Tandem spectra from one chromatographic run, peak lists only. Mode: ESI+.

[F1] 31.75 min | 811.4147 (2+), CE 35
| m/z | rel. int. |
|---|---|
| 308.297 | 2 |
| 666.135 | 14 |
| 680.088 | 50 |
| 680.957 | 9 |
| 722.650 | 14 |
| 723.509 | 3 |
| 728.071 | 5 |
| 736.627 | 100 |
| 737.468 | 22 |
| 788.079 | 16 |
| 789.139 | 4 |
| 793.250 | 8 |
| 794.099 | 5 |
| 801.747 | 5 |
| 994.391 | 4 |
| 995.587 | 2 |
| 1065.476 | 8 |
| 1066.488 | 6 |
| 1164.592 | 16 |
| 1165.612 | 10 |
| 1166.582 | 4 |
| 1221.679 | 5 |
| 1222.576 | 4 |

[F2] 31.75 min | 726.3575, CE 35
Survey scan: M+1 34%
| m/z | rel. int. |
|---|---|
| 216.921 | 9 |
| 397.828 | 8 |
| 413.885 | 9 |
| 419.428 | 9 |
| 433.213 | 13 |
| 441.305 | 8 |
| 449.408 | 15 |
| 468.341 | 8 |
| 485.901 | 14 |
| 523.307 | 14 |
| 529.527 | 25 |
| 541.625 | 15 |
| 553.362 | 10 |
| 595.772 | 68 |
| 596.564 | 63 |
| 607.346 | 9 |
| 608.451 | 20 |
| 609.366 | 44 |
| 613.455 | 51 |
| 614.598 | 13 |
| 627.335 | 40 |
| 628.349 | 49 |
| 639.143 | 12 |
| 685.735 | 30 |
| 688.058 | 13 |
| 690.547 | 10 |
| 707.960 | 100 |
| 708.707 | 15 |

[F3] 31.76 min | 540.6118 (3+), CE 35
| m/z | rel. int. |
|---|---|
| 187.163 | 5 |
| 237.037 | 5 |
| 241.514 | 14 |
| 247.453 | 11 |
| 348.636 | 18 |
| 364.226 | 4 |
| 377.884 | 12 |
| 395.610 | 40 |
| 427.110 | 5 |
| 440.135 | 29 |
| 442.002 | 13 |
| 452.699 | 17 |
| 461.267 | 7 |
| 462.204 | 4 |
| 491.352 | 50 |
| 497.049 | 10 |
| 498.509 | 23 |
| 508.285 | 19 |
| 509.944 | 18 |
| 522.415 | 100 |
| 523.368 | 35 |
| 755.100 | 20 |

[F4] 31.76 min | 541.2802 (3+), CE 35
| m/z | rel. int. |
|---|---|
| 404.895 | 2 |
| 453.822 | 5 |
| 491.567 | 13 |
| 498.076 | 12 |
| 509.718 | 15 |
| 525.852 | 13 |
| 680.154 | 7 |
| 736.712 | 100 |
| 737.478 | 21 |

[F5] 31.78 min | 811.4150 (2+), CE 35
| m/z | rel. int. |
|---|---|
| 308.280 | 3 |
| 665.869 | 6 |
| 666.478 | 10 |
| 671.582 | 3 |
| 680.148 | 55 |
| 680.923 | 8 |
| 681.742 | 2 |
| 722.651 | 14 |
| 723.503 | 5 |
| 727.677 | 4 |
| 728.505 | 5 |
| 736.674 | 100 |
| 737.473 | 24 |
| 788.235 | 17 |
| 788.896 | 4 |
| 793.260 | 10 |
| 793.988 | 5 |
| 801.751 | 4 |
| 994.466 | 3 |
| 995.497 | 2 |
| 1065.474 | 5 |
| 1066.557 | 8 |
| 1164.553 | 15 |
| 1165.612 | 13 |
| 1166.541 | 4 |
| 1221.608 | 5 |
| 1222.583 | 5 |
| 1223.499 | 2 |

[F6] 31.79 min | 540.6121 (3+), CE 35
| m/z | rel. int. |
|---|---|
| 219.149 | 23 |
| 250.053 | 35 |
| 262.933 | 17 |
| 307.961 | 18 |
| 309.978 | 31 |
| 314.341 | 18 |
| 327.216 | 41 |
| 330.062 | 8 |
| 368.234 | 12 |
| 379.059 | 23 |
| 413.573 | 46 |
| 430.099 | 19 |
| 444.045 | 18 |
| 450.250 | 22 |
| 458.409 | 13 |
| 466.836 | 71 |
| 468.225 | 14 |
| 471.913 | 38 |
| 480.479 | 24 |
| 505.152 | 37 |
| 518.891 | 54 |
| 522.423 | 77 |
| 523.961 | 10 |
| 525.136 | 13 |
| 557.765 | 55 |
| 735.383 | 100 |
| 736.274 | 37 |
| 825.019 | 60 |

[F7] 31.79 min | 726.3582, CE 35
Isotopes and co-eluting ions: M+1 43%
| m/z | rel. int. |
|---|---|
| 288.154 | 9 |
| 315.227 | 43 |
| 333.182 | 9 |
| 336.378 | 12 |
| 376.263 | 18 |
| 395.422 | 10 |
| 445.257 | 7 |
| 463.394 | 19 |
| 465.359 | 8 |
| 469.127 | 11 |
| 476.386 | 8 |
| 497.346 | 10 |
| 550.614 | 10 |
| 596.445 | 100 |
| 609.750 | 39 |
| 613.836 | 19 |
| 614.674 | 21 |
| 625.450 | 9 |
| 627.571 | 62 |
| 628.319 | 18 |
| 637.224 | 10 |
| 652.657 | 21 |
| 699.508 | 32 |
| 703.792 | 12 |
| 707.650 | 87 |
| 708.419 | 36 |
| 710.167 | 9 |
| 711.006 | 28 |

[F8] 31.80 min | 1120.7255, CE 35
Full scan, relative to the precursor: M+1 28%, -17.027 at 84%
| m/z | rel. int. |
|---|---|
| 440.316 | 8 |
| 644.415 | 8 |
| 670.047 | 7 |
| 765.405 | 28 |
| 781.237 | 13 |
| 790.162 | 6 |
| 819.705 | 15 |
| 863.643 | 17 |
| 877.783 | 39 |
| 879.641 | 38 |
| 912.799 | 9 |
| 939.126 | 8 |
| 946.797 | 8 |
| 957.847 | 10 |
| 958.656 | 22 |
| 964.819 | 11 |
| 973.789 | 9 |
| 990.242 | 79 |
| 1002.406 | 15 |
| 1007.712 | 61 |
| 1010.420 | 13 |
| 1044.984 | 7 |
| 1049.361 | 8 |
| 1071.464 | 9 |
| 1077.986 | 32 |
| 1093.639 | 100 |
| 1094.315 | 16 |
| 1102.556 | 10 |

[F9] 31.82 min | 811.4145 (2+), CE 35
| m/z | rel. int. |
|---|---|
| 308.262 | 4 |
| 665.832 | 12 |
| 666.486 | 15 |
| 680.054 | 73 |
| 681.076 | 18 |
| 722.686 | 24 |
| 723.647 | 3 |
| 727.512 | 3 |
| 728.120 | 5 |
| 736.327 | 80 |
| 737.015 | 100 |
| 737.994 | 6 |
| 788.179 | 31 |
| 788.984 | 7 |
| 792.787 | 5 |
| 793.485 | 13 |
| 794.417 | 4 |
| 801.743 | 10 |
| 994.530 | 7 |
| 995.568 | 3 |
| 1065.524 | 9 |
| 1066.499 | 7 |
| 1164.542 | 25 |
| 1165.612 | 19 |
| 1166.672 | 7 |
| 1221.604 | 10 |
| 1222.610 | 9 |
| 1223.766 | 3 |

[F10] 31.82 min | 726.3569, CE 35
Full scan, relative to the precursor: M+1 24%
| m/z | rel. int. |
|---|---|
| 236.980 | 10 |
| 317.239 | 25 |
| 371.297 | 24 |
| 372.139 | 17 |
| 385.692 | 19 |
| 394.457 | 35 |
| 431.455 | 9 |
| 443.358 | 9 |
| 469.240 | 25 |
| 487.394 | 12 |
| 495.195 | 18 |
| 514.160 | 15 |
| 551.155 | 20 |
| 595.839 | 13 |
| 596.500 | 100 |
| 608.032 | 17 |
| 609.274 | 48 |
| 610.585 | 9 |
| 613.297 | 69 |
| 614.570 | 13 |
| 622.561 | 11 |
| 627.559 | 77 |
| 628.598 | 43 |
| 680.147 | 9 |
| 681.799 | 16 |
| 707.375 | 45 |
| 708.298 | 100 |
| 709.176 | 46 |

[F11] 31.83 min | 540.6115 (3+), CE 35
| m/z | rel. int. |
|---|---|
| 191.089 | 7 |
| 217.137 | 7 |
| 245.048 | 6 |
| 251.139 | 5 |
| 265.185 | 5 |
| 278.372 | 11 |
| 303.277 | 11 |
| 347.310 | 6 |
| 370.163 | 14 |
| 378.231 | 15 |
| 441.210 | 6 |
| 443.304 | 9 |
| 455.264 | 5 |
| 457.241 | 5 |
| 463.376 | 5 |
| 467.086 | 6 |
| 477.182 | 6 |
| 477.883 | 11 |
| 481.128 | 4 |
| 491.148 | 41 |
| 499.635 | 11 |
| 506.403 | 6 |
| 523.279 | 5 |
| 630.325 | 12 |
| 736.455 | 100 |
| 737.081 | 16 |
| 808.409 | 11 |
| 1136.871 | 8 |

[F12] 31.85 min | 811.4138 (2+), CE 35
| m/z | rel. int. |
|---|---|
| 308.279 | 3 |
| 439.108 | 2 |
| 666.099 | 15 |
| 680.151 | 46 |
| 680.907 | 10 |
| 722.745 | 14 |
| 723.566 | 2 |
| 727.752 | 5 |
| 728.593 | 3 |
| 736.646 | 100 |
| 737.414 | 24 |
| 787.853 | 9 |
| 788.522 | 17 |
| 793.156 | 9 |
| 794.163 | 5 |
| 802.074 | 5 |
| 994.493 | 4 |
| 995.468 | 2 |
| 1065.497 | 9 |
| 1066.519 | 4 |
| 1164.540 | 13 |
| 1165.587 | 13 |
| 1166.573 | 6 |
| 1221.664 | 7 |
| 1222.622 | 5 |

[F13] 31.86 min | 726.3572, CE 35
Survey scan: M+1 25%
| m/z | rel. int. |
|---|---|
| 240.288 | 7 |
| 246.169 | 11 |
| 473.215 | 7 |
| 507.454 | 12 |
| 547.495 | 4 |
| 551.592 | 5 |
| 553.454 | 9 |
| 555.304 | 5 |
| 563.248 | 9 |
| 564.364 | 6 |
| 586.576 | 13 |
| 596.560 | 34 |
| 607.166 | 21 |
| 608.420 | 39 |
| 609.253 | 16 |
| 610.878 | 5 |
| 613.156 | 52 |
| 627.324 | 46 |
| 628.595 | 18 |
| 636.257 | 16 |
| 652.133 | 5 |
| 680.295 | 27 |
| 685.480 | 7 |
| 686.280 | 5 |
| 703.993 | 5 |
| 707.234 | 40 |
| 708.227 | 100 |
| 709.839 | 10 |

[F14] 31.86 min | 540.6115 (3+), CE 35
| m/z | rel. int. |
|---|---|
| 169.213 | 8 |
| 224.778 | 12 |
| 227.228 | 43 |
| 229.503 | 16 |
| 235.129 | 34 |
| 245.461 | 9 |
| 246.301 | 18 |
| 259.163 | 18 |
| 297.364 | 10 |
| 327.228 | 23 |
| 340.823 | 5 |
| 375.396 | 44 |
| 378.064 | 7 |
| 397.118 | 11 |
| 441.105 | 4 |
| 472.001 | 18 |
| 472.712 | 21 |
| 478.627 | 13 |
| 495.175 | 27 |
| 496.373 | 9 |
| 497.552 | 5 |
| 501.148 | 44 |
| 512.061 | 17 |
| 514.776 | 31 |
| 522.080 | 85 |
| 523.192 | 100 |

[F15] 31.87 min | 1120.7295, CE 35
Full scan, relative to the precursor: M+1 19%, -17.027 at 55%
| m/z | rel. int. |
|---|---|
| 411.656 | 11 |
| 568.459 | 9 |
| 738.803 | 14 |
| 744.076 | 8 |
| 764.721 | 8 |
| 775.874 | 8 |
| 778.225 | 22 |
| 781.405 | 8 |
| 808.583 | 9 |
| 810.946 | 26 |
| 835.758 | 15 |
| 836.432 | 16 |
| 873.700 | 8 |
| 889.994 | 18 |
| 920.624 | 8 |
| 948.838 | 21 |
| 964.650 | 28 |
| 989.724 | 34 |
| 991.876 | 10 |
| 1006.575 | 7 |
| 1007.604 | 36 |
| 1010.481 | 45 |
| 1062.552 | 8 |
| 1077.682 | 23 |
| 1079.538 | 9 |
| 1093.808 | 100 |
| 1101.980 | 16 |
| 1102.662 | 8 |

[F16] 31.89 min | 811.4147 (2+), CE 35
| m/z | rel. int. |
|---|---|
| 308.288 | 2 |
| 665.805 | 6 |
| 666.629 | 8 |
| 672.000 | 2 |
| 680.123 | 49 |
| 681.069 | 11 |
| 722.640 | 12 |
| 723.541 | 4 |
| 728.039 | 5 |
| 736.666 | 100 |
| 737.547 | 18 |
| 788.252 | 16 |
| 789.029 | 4 |
| 793.209 | 5 |
| 793.954 | 5 |
| 801.752 | 4 |
| 994.533 | 3 |
| 1065.543 | 5 |
| 1066.574 | 5 |
| 1164.529 | 13 |
| 1165.610 | 11 |
| 1166.632 | 3 |
| 1221.607 | 5 |
| 1222.559 | 6 |
| 1223.519 | 2 |

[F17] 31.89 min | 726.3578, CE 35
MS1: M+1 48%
| m/z | rel. int. |
|---|---|
| 280.243 | 9 |
| 371.311 | 9 |
| 399.356 | 23 |
| 427.107 | 10 |
| 442.194 | 17 |
| 456.441 | 9 |
| 521.959 | 14 |
| 563.612 | 10 |
| 582.495 | 14 |
| 595.208 | 28 |
| 596.423 | 100 |
| 597.361 | 26 |
| 609.005 | 82 |
| 609.727 | 19 |
| 613.464 | 54 |
| 614.558 | 29 |
| 623.805 | 13 |
| 626.378 | 20 |
| 627.248 | 87 |
| 628.217 | 32 |
| 645.897 | 15 |
| 652.833 | 15 |
| 667.066 | 18 |
| 681.796 | 12 |
| 703.150 | 10 |
| 707.044 | 13 |
| 708.211 | 55 |
| 709.537 | 33 |

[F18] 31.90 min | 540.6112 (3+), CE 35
| m/z | rel. int. |
|---|---|
| 173.150 | 5 |
| 202.105 | 10 |
| 223.302 | 11 |
| 279.055 | 6 |
| 297.312 | 9 |
| 308.189 | 5 |
| 326.365 | 24 |
| 327.277 | 97 |
| 396.791 | 26 |
| 400.385 | 14 |
| 412.417 | 12 |
| 440.817 | 16 |
| 471.881 | 9 |
| 492.132 | 17 |
| 505.944 | 22 |
| 509.214 | 18 |
| 509.819 | 54 |
| 512.308 | 11 |
| 522.820 | 72 |
| 525.801 | 55 |
| 582.567 | 44 |
| 689.477 | 26 |
| 736.557 | 100 |
| 808.364 | 17 |
| 1222.763 | 12 |

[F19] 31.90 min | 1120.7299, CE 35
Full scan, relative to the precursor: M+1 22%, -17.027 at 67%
| m/z | rel. int. |
|---|---|
| 658.988 | 14 |
| 714.819 | 13 |
| 722.453 | 9 |
| 738.448 | 40 |
| 742.129 | 11 |
| 765.258 | 9 |
| 812.227 | 12 |
| 814.837 | 37 |
| 851.438 | 14 |
| 868.740 | 25 |
| 878.241 | 30 |
| 879.749 | 19 |
| 889.850 | 23 |
| 912.475 | 35 |
| 922.240 | 20 |
| 948.667 | 22 |
| 986.627 | 12 |
| 990.079 | 85 |
| 991.712 | 13 |
| 1007.358 | 65 |
| 1010.781 | 20 |
| 1036.759 | 16 |
| 1062.223 | 14 |
| 1077.902 | 61 |
| 1084.424 | 8 |
| 1093.678 | 100 |
| 1102.223 | 38 |
| 1102.922 | 15 |

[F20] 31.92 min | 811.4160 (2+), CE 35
| m/z | rel. int. |
|---|---|
| 308.258 | 5 |
| 456.308 | 3 |
| 666.178 | 20 |
| 666.958 | 3 |
| 680.045 | 80 |
| 680.869 | 15 |
| 682.644 | 3 |
| 722.471 | 15 |
| 723.111 | 12 |
| 727.333 | 3 |
| 728.037 | 6 |
| 736.358 | 100 |
| 737.027 | 98 |
| 737.964 | 5 |
| 788.186 | 35 |
| 788.961 | 6 |
| 793.152 | 14 |
| 794.103 | 9 |
| 801.748 | 9 |
| 994.455 | 6 |
| 995.438 | 5 |
| 1065.511 | 13 |
| 1066.477 | 8 |
| 1164.543 | 29 |
| 1165.594 | 19 |
| 1166.506 | 4 |
| 1221.537 | 9 |
| 1222.524 | 9 |

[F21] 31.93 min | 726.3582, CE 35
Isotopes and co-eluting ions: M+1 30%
| m/z | rel. int. |
|---|---|
| 274.269 | 6 |
| 278.733 | 6 |
| 333.372 | 14 |
| 363.270 | 7 |
| 372.397 | 6 |
| 451.928 | 25 |
| 453.234 | 7 |
| 471.221 | 8 |
| 473.052 | 17 |
| 485.104 | 6 |
| 551.525 | 9 |
| 581.430 | 11 |
| 595.415 | 11 |
| 596.378 | 77 |
| 608.313 | 46 |
| 609.326 | 96 |
| 613.604 | 51 |
| 614.440 | 22 |
| 627.492 | 34 |
| 628.447 | 22 |
| 634.274 | 24 |
| 637.785 | 13 |
| 644.399 | 11 |
| 674.747 | 7 |
| 685.600 | 10 |
| 689.236 | 7 |
| 690.052 | 7 |
| 708.231 | 100 |

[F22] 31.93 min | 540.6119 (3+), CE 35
| m/z | rel. int. |
|---|---|
| 245.721 | 84 |
| 275.575 | 51 |
| 377.997 | 26 |
| 411.228 | 23 |
| 425.184 | 27 |
| 440.242 | 94 |
| 442.459 | 16 |
| 448.531 | 44 |
| 452.252 | 21 |
| 460.494 | 24 |
| 461.359 | 100 |
| 482.730 | 91 |
| 512.295 | 14 |
| 522.386 | 36 |
| 744.734 | 57 |

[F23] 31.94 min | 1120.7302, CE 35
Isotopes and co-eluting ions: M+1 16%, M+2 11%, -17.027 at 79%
| m/z | rel. int. |
|---|---|
| 560.441 | 13 |
| 604.913 | 13 |
| 655.109 | 14 |
| 716.808 | 10 |
| 724.502 | 21 |
| 738.371 | 22 |
| 765.541 | 20 |
| 767.332 | 33 |
| 784.583 | 27 |
| 785.664 | 9 |
| 811.314 | 12 |
| 876.572 | 12 |
| 878.005 | 18 |
| 882.058 | 17 |
| 898.620 | 13 |
| 922.386 | 21 |
| 934.149 | 34 |
| 955.573 | 21 |
| 963.653 | 18 |
| 964.861 | 46 |
| 966.889 | 37 |
| 992.425 | 12 |
| 994.764 | 21 |
| 1007.584 | 50 |
| 1010.672 | 36 |
| 1062.562 | 9 |
| 1093.519 | 100 |
| 1103.484 | 18 |

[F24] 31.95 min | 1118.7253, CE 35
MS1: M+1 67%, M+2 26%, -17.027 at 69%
| m/z | rel. int. |
|---|---|
| 551.183 | 14 |
| 666.369 | 12 |
| 956.588 | 17 |
| 982.963 | 10 |
| 1037.491 | 86 |
| 1100.369 | 100 |

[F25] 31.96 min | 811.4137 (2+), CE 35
| m/z | rel. int. |
|---|---|
| 308.270 | 5 |
| 456.244 | 3 |
| 626.318 | 3 |
| 666.095 | 21 |
| 666.979 | 6 |
| 680.104 | 90 |
| 681.132 | 10 |
| 722.641 | 20 |
| 723.533 | 4 |
| 727.675 | 7 |
| 728.482 | 4 |
| 736.348 | 100 |
| 737.073 | 91 |
| 737.883 | 3 |
| 787.816 | 15 |
| 788.526 | 22 |
| 793.242 | 10 |
| 794.088 | 9 |
| 801.770 | 8 |
| 994.498 | 8 |
| 995.433 | 4 |
| 1065.528 | 12 |
| 1066.533 | 8 |
| 1164.547 | 27 |
| 1165.591 | 19 |
| 1166.591 | 4 |
| 1221.530 | 9 |
| 1222.547 | 7 |

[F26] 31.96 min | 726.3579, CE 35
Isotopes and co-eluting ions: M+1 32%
| m/z | rel. int. |
|---|---|
| 269.075 | 7 |
| 285.305 | 7 |
| 333.385 | 23 |
| 349.355 | 11 |
| 390.009 | 9 |
| 396.013 | 7 |
| 398.426 | 14 |
| 466.392 | 8 |
| 472.312 | 11 |
| 514.228 | 7 |
| 595.325 | 15 |
| 596.528 | 92 |
| 599.472 | 8 |
| 608.241 | 61 |
| 609.308 | 100 |
| 610.442 | 24 |
| 613.478 | 63 |
| 614.243 | 21 |
| 625.471 | 22 |
| 627.526 | 36 |
| 628.552 | 9 |
| 632.430 | 10 |
| 646.200 | 11 |
| 667.448 | 18 |
| 680.107 | 10 |
| 690.289 | 13 |
| 707.540 | 34 |
| 708.219 | 12 |

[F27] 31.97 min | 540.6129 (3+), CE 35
| m/z | rel. int. |
|---|---|
| 187.356 | 20 |
| 257.264 | 30 |
| 283.312 | 19 |
| 299.232 | 23 |
| 334.932 | 10 |
| 366.106 | 31 |
| 379.260 | 40 |
| 384.368 | 30 |
| 396.123 | 16 |
| 410.382 | 10 |
| 419.383 | 16 |
| 464.459 | 9 |
| 475.301 | 26 |
| 488.241 | 65 |
| 491.663 | 100 |
| 495.690 | 63 |
| 508.330 | 25 |
| 522.380 | 44 |
| 523.029 | 37 |
| 872.721 | 30 |
| 942.425 | 19 |

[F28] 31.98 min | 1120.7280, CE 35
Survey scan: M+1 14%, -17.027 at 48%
| m/z | rel. int. |
|---|---|
| 490.939 | 9 |
| 651.486 | 9 |
| 670.405 | 7 |
| 731.899 | 10 |
| 812.002 | 19 |
| 817.425 | 5 |
| 836.536 | 11 |
| 837.942 | 38 |
| 851.872 | 28 |
| 863.536 | 38 |
| 878.229 | 10 |
| 879.282 | 8 |
| 948.510 | 9 |
| 957.742 | 17 |
| 963.823 | 11 |
| 973.112 | 13 |
| 989.759 | 49 |
| 1007.648 | 61 |
| 1010.764 | 23 |
| 1025.851 | 18 |
| 1062.761 | 19 |
| 1077.764 | 58 |
| 1084.049 | 33 |
| 1092.918 | 5 |
| 1093.637 | 100 |
| 1101.939 | 12 |

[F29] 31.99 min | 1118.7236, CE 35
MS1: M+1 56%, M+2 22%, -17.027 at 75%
| m/z | rel. int. |
|---|---|
| 609.218 | 65 |
| 649.705 | 67 |
| 681.962 | 22 |
| 775.757 | 10 |
| 1043.840 | 46 |
| 1046.381 | 37 |
| 1054.181 | 13 |
| 1090.939 | 41 |
| 1100.251 | 100 |

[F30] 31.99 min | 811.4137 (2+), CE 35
| m/z | rel. int. |
|---|---|
| 308.172 | 3 |
| 456.303 | 2 |
| 538.364 | 2 |
| 666.098 | 13 |
| 666.999 | 3 |
| 671.501 | 2 |
| 679.767 | 21 |
| 680.469 | 37 |
| 681.538 | 2 |
| 722.686 | 14 |
| 723.497 | 3 |
| 727.694 | 6 |
| 728.507 | 3 |
| 736.652 | 100 |
| 737.497 | 25 |
| 788.162 | 19 |
| 788.982 | 4 |
| 792.884 | 3 |
| 793.707 | 10 |
| 801.749 | 5 |
| 994.486 | 3 |
| 1065.423 | 7 |
| 1066.442 | 5 |
| 1164.597 | 15 |
| 1165.651 | 12 |
| 1166.739 | 3 |
| 1221.609 | 5 |
| 1222.629 | 6 |

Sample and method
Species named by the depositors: Brassica oleracea var. capitata
Mass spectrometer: LTQ-FT (Thermo Fisher Scientific)
Sample: organism: Brassica oleracea var. capitata; tissue: leaf; cultivar: Satsukiou
Dataset: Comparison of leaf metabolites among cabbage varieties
